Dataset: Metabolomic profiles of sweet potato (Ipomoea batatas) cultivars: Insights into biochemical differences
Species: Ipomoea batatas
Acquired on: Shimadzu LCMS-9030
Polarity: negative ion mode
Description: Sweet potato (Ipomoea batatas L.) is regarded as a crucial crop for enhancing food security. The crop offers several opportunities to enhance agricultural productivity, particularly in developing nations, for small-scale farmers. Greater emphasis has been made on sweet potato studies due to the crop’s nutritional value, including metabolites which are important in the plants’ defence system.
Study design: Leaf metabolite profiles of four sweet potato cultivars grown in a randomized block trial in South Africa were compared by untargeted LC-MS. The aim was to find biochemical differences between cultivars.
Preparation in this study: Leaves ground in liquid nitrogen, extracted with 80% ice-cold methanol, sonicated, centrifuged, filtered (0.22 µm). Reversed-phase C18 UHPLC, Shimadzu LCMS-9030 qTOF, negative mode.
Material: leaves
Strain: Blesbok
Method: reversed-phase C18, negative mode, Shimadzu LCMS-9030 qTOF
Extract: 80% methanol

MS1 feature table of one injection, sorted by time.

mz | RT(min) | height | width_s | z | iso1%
373.187 | 4.15 | 3.4e3 | 4 | 1 | 20
416.991 | 4.15 | 3.3e3 | 6 | 1 | 21
893.184 | 4.15 | 2.7e3 | 3 | 1 | 52
823.558 | 4.15 | 1.9e3 | 4 | 1 | 55
589.240 | 4.15 | 1.2e3 | 4 | - | -
999.228 | 4.15 | 1.1e3 | 4 | - | -
454.181 | 4.15 | 1.8e3 | 5 | - | -
839.349 | 4.15 | 1.2e3 | 2 | - | -
536.188 | 4.15 | 9.0e2 | 6 | - | -
263.129 | 4.16 | 9.8e2 | 4 | - | -
411.166 | 4.16 | 2.0e3 | 7 | - | -
415.198 | 4.16 | 1.9e3 | 8 | - | -
392.993 | 4.16 | 1.2e3 | 5 | - | -
747.328 | 4.16 | 1.0e3 | 3 | - | -
739.228 | 4.17 | 3.0e3 | 3 | - | -
535.183 | 4.17 | 2.4e3 | 7 | - | -
637.289 | 4.17 | 1.2e3 | 7 | - | -
395.230 | 4.17 | 1.1e3 | 2 | - | -
683.286 | 4.17 | 9.6e2 | 7 | - | -
727.355 | 4.17 | 9.4e2 | 4 | - | -
771.367 | 4.17 | 9.4e2 | 7 | - | -
515.245 | 4.17 | 2.2e3 | 2 | - | -
531.289 | 4.17 | 1.9e3 | 2 | - | -
836.347 | 4.17 | 1.7e3 | 5 | - | -
708.310 | 4.17 | 1.4e3 | 3 | - | -
553.194 | 4.17 | 1.4e3 | 7 | - | -
333.109 | 4.17 | 1.0e3 | 5 | - | -
477.180 | 4.17 | 1.3e3 | 8 | - | -
386.129 | 4.17 | 1.3e3 | 4 | - | -
567.210 | 4.17 | 1.1e3 | 14 | - | -
711.397 | 4.18 | 1.2e3 | 4 | - | -
460.228 | 4.18 | 1.1e3 | 9 | - | -
677.253 | 4.18 | 1.0e3 | 2 | - | -
799.285 | 4.18 | 3.0e3 | 3 | 1 | 33
621.293 | 4.18 | 2.7e3 | 4 | - | -
724.642 | 4.18 | 1.8e3 | 3 | - | -
725.251 | 4.18 | 1.3e3 | 1 | - | -
459.188 | 4.18 | 1.2e3 | 4 | - | -
589.232 | 4.18 | 1.1e3 | 6 | - | -
835.344 | 4.19 | 3.6e3 | 4 | - | -
725.350 | 4.19 | 2.8e3 | 8 | 1 | 45
464.259 | 4.19 | 2.2e3 | 10 | - | -
596.813 | 4.19 | 1.1e3 | 3 | 2 | 49
425.149 | 4.19 | 9.6e2 | 1 | - | -
775.474 | 4.19 | 1.8e3 | 4 | 1 | 46
887.452 | 4.19 | 1.2e3 | 5 | - | -
418.191 | 4.20 | 3.2e3 | 4 | - | -
791.492 | 4.20 | 2.0e3 | 4 | 1 | 43
953.386 | 4.20 | 1.8e3 | 7 | 1 | 62
970.623 | 4.20 | 1.6e3 | 4 | - | -
579.282 | 4.20 | 1.5e3 | 9 | - | -
536.254 | 4.20 | 1.3e3 | 4 | - | -
432.203 | 4.20 | 1.2e3 | 6 | - | -
749.268 | 4.20 | 1.1e3 | 7 | - | -
583.207 | 4.20 | 1.0e3 | 6 | - | -
593.263 | 4.20 | 1.0e3 | 4 | - | -
721.220 | 4.20 | 1.9e3 | 7 | 1 | 52
398.132 | 4.20 | 1.8e3 | 6 | - | -
596.309 | 4.20 | 1.4e3 | 4 | - | -
905.183 | 4.20 | 1.1e3 | 3 | - | -
895.269 | 4.20 | 1.0e3 | 7 | - | -
364.177 | 4.20 | 1.6e3 | 5 | - | -
466.181 | 4.21 | 2.9e3 | 5 | - | -
740.494 | 4.21 | 2.4e3 | 5 | - | -
605.220 | 4.21 | 1.6e3 | 6 | - | -
725.208 | 4.21 | 1.2e3 | 3 | - | -
581.256 | 4.21 | 2.5e3 | 4 | - | -
740.234 | 4.21 | 1.6e3 | 10 | - | -
525.241 | 4.21 | 1.4e3 | 3 | - | -
389.255 | 4.21 | 1.2e3 | 9 | - | -
395.112 | 4.21 | 1.1e3 | 3 | - | -
989.624 | 4.21 | 1.6e3 | 3 | 1 | 67
423.167 | 4.22 | 2.8e3 | 5 | 1 | 35
666.285 | 4.22 | 2.6e3 | 9 | - | -
467.214 | 4.22 | 2.6e3 | 4 | 1 | 41
724.658 | 4.22 | 1.9e3 | 2 | - | -
513.203 | 4.22 | 3.2e3 | 7 | 1 | 28
330.135 | 4.22 | 2.1e3 | 4 | - | -
481.173 | 4.22 | 1.9e3 | 18 | 1 | 44
733.291 | 4.22 | 1.5e3 | 2 | - | -
761.252 | 4.22 | 1.3e3 | 3 | - | -
687.265 | 4.22 | 1.3e3 | 4 | - | -
741.498 | 4.22 | 1.2e3 | 5 | - | -
313.115 | 4.22 | 1.1e3 | 5 | - | -
582.260 | 4.22 | 1.1e3 | 4 | - | -
609.314 | 4.23 | 2.4e3 | 7 | - | -
737.215 | 4.23 | 2.3e3 | 5 | - | -
319.166 | 4.23 | 1.8e3 | 4 | - | -
641.231 | 4.23 | 1.5e3 | 1 | - | -
725.243 | 4.23 | 1.3e3 | 5 | - | -
745.273 | 4.23 | 3.0e3 | 8 | 1 | 46
335.117 | 4.23 | 1.8e3 | 5 | - | -
275.114 | 4.23 | 1.6e3 | 4 | - | -
627.269 | 4.23 | 1.4e3 | 8 | 1 | 45
612.182 | 4.23 | 1.0e3 | 11 | - | -
608.272 | 4.23 | 9.4e2 | 3 | - | -
563.308 | 4.23 | 2.8e3 | 7 | 1 | 35
751.284 | 4.23 | 2.1e3 | 5 | 1 | 36
459.261 | 4.23 | 1.3e3 | 4 | - | -
711.289 | 4.23 | 1.0e3 | 6 | - | -
